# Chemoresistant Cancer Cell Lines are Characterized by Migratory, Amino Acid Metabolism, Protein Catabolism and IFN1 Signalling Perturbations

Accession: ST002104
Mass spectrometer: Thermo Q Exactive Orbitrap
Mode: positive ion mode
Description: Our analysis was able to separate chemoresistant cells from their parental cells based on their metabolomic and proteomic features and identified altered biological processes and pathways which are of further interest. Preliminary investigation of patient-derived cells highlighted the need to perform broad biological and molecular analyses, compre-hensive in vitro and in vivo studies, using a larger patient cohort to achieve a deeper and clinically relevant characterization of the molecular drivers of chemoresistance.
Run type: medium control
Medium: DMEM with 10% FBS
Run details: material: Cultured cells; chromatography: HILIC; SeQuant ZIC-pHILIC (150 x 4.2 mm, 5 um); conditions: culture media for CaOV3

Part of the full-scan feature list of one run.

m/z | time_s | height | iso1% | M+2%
1021.7587 | 950 | 2.1e6 | - | -
969.7788 | 950 | 2.1e6 | 54 | -
404.2328 | 950 | 1.6e6 | - | -
1200.7204 | 950 | 1.5e6 | - | -
382.9047 | 950 | 1.5e6 | - | -
128.9338 | 950 | 1.2e6 | - | -
790.3216 | 950 | 1.2e6 | - | -
1096.7215 | 950 | 1.2e6 | - | -
916.2949 | 950 | 9.9e5 | - | -
665.8208 | 950 | 8.4e5 | - | -
737.8905 | 950 | 7.5e5 | - | -
464.8575 | 950 | 6.7e5 | - | -
319.9035 | 951 | 2.1e6 | - | -
1178.7336 | 951 | 2.1e6 | - | -
171.9957 | 951 | 1.8e6 | - | -
844.7732 | 951 | 1.3e6 | - | -
1000.2776 | 951 | 1.2e6 | - | -
295.9707 | 951 | 1.1e6 | - | -
104.0083 | 951 | 9.5e5 | - | -
98.3106 | 951 | 8.8e5 | - | -
243.8792 | 951 | 8.1e5 | - | -
770.8124 | 951 | 7.6e5 | - | -
173.0786 | 951 | 6.7e5 | - | -
873.8029 | 952 | 3.9e6 | - | -
831.8126 | 952 | 3.9e6 | - | -
999.7764 | 952 | 2.4e6 | - | -
128.9384 | 952 | 2.3e6 | - | -
1231.7139 | 952 | 1.5e6 | - | -
161.1284 | 952 | 1.4e6 | - | -
423.9430 | 952 | 1.1e6 | - | -
832.3133 | 952 | 1.1e6 | - | -
298.9224 | 952 | 1.0e6 | - | -
413.8604 | 952 | 8.7e5 | - | -
1221.2203 | 952 | 8.1e5 | 210 | -
866.7538 | 952 | 7.6e5 | - | -
530.8282 | 953 | 3.6e6 | - | -
698.7940 | 953 | 3.5e6 | - | -
1074.7408 | 953 | 3.2e6 | - | -
811.8023 | 953 | 3.0e6 | - | -
1041.7676 | 953 | 2.0e6 | - | -
528.8885 | 953 | 2.0e6 | - | -
1053.7602 | 953 | 1.7e6 | - | -
886.7940 | 953 | 1.3e6 | - | -
88.9790 | 953 | 1.2e6 | - | -
1148.2336 | 953 | 1.2e6 | - | -
812.3044 | 953 | 9.6e5 | - | -
446.8157 | 953 | 6.7e5 | - | -
1232.2161 | 953 | 6.5e5 | - | -
107.6419 | 953 | 6.5e5 | - | -
1198.7437 | 953 | 3.4e6 | - | -
928.7575 | 953 | 1.7e6 | - | -
1251.7224 | 953 | 1.3e6 | - | -
1095.2490 | 953 | 1.2e6 | - | -
634.8518 | 953 | 1.2e6 | - | -
612.8722 | 953 | 1.2e6 | - | -
1011.2682 | 953 | 1.0e6 | - | -
1180.7047 | 953 | 8.8e5 | - | -
141.1137 | 953 | 8.1e5 | - | -
1094.7499 | 954 | 2.7e6 | - | -
154.9468 | 954 | 2.2e6 | - | -
948.7759 | 954 | 1.7e6 | - | -
969.2771 | 954 | 1.3e6 | - | -
802.8138 | 954 | 1.3e6 | - | -
832.8133 | 954 | 9.7e5 | - | -
716.8955 | 954 | 6.7e5 | - | -
320.9046 | 955 | 1.3e6 | - | -
885.2942 | 955 | 1.2e6 | - | -
342.8862 | 955 | 9.2e5 | - | -
790.8230 | 955 | 8.7e5 | - | -
360.9229 | 955 | 8.5e5 | - | -
614.8101 | 956 | 3.5e6 | - | -
769.8103 | 956 | 3.2e6 | - | -
130.9578 | 956 | 3.0e6 | - | -
759.3217 | 956 | 2.1e6 | - | -
128.9723 | 956 | 1.6e6 | - | -
658.7748 | 956 | 1.5e6 | - | -
1032.7646 | 956 | 1.4e6 | - | -
927.2861 | 956 | 1.3e6 | - | -
748.8304 | 956 | 1.2e6 | - | -
1106.2428 | 956 | 1.1e6 | - | -
1012.7401 | 956 | 1.1e6 | - | -
875.7734 | 956 | 1.0e6 | - | -
276.9146 | 956 | 1.0e6 | - | -
1011.7691 | 956 | 8.9e5 | - | -
1042.2711 | 956 | 7.9e5 | - | -
144.9379 | 956 | 7.1e5 | - | -
990.7582 | 957 | 3.4e6 | - | -
1105.7422 | 957 | 2.1e6 | - | -
782.7744 | 957 | 1.8e6 | - | -
359.9224 | 957 | 1.0e6 | - | -
1022.2609 | 957 | 9.3e5 | - | -
1054.7515 | 957 | 9.1e5 | - | -
917.7660 | 957 | 8.8e5 | - | -
581.8384 | 957 | 7.7e5 | - | -
527.8873 | 958 | 3.8e6 | - | -
685.8287 | 958 | 2.7e6 | - | -
885.7971 | 958 | 2.6e6 | - | -
633.8500 | 958 | 2.4e6 | - | -
1063.7501 | 958 | 2.3e6 | - | -
1262.7155 | 958 | 1.8e6 | - | -
